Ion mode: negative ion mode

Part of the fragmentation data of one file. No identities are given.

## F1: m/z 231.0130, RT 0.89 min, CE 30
71.0115 = 412 | 96.8608 = 38 | 115.0008 = 999

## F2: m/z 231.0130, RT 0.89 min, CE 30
71.0114 = 387 | 115.0008 = 999

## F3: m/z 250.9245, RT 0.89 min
129.0163 = 132 | 133.0112 = 102 | 173.0068 = 999 | 174.0090 = 41 | 250.9245 = 31

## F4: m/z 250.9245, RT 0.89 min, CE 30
72.9455 = 52 | 96.8577 = 63 | 96.9572 = 999 | 115.0007 = 74

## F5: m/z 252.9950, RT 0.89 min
129.0163 = 52 | 133.0112 = 40 | 173.0068 = 394 | 214.9267 = 134 | 231.0130 = 999 | 232.0152 = 72 | 252.9950 = 264

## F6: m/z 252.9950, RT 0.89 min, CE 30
71.0115 = 288 | 96.8632 = 31 | 115.0008 = 999 | 136.9826 = 37 | 252.9949 = 26

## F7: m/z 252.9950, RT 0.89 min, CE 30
71.0115 = 280 | 115.0009 = 999 | 136.9823 = 30 | 252.9948 = 31

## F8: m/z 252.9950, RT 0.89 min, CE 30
71.0115 = 336 | 96.8582 = 38 | 96.9575 = 30 | 115.0009 = 999 | 136.9833 = 32 | 252.9942 = 26

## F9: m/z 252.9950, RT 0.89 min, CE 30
71.0115 = 347 | 96.8574 = 42 | 115.0008 = 999

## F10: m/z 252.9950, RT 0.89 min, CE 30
71.0114 = 289 | 115.0008 = 999

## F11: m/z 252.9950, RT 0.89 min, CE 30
71.0114 = 370 | 73.0757 = 188 | 96.8573 = 186 | 115.0009 = 999

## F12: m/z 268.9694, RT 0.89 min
129.0163 = 52 | 133.0112 = 40 | 173.0068 = 394 | 214.9267 = 134 | 231.0130 = 999 | 232.0152 = 72 | 252.9950 = 264 | 268.9694 = 418
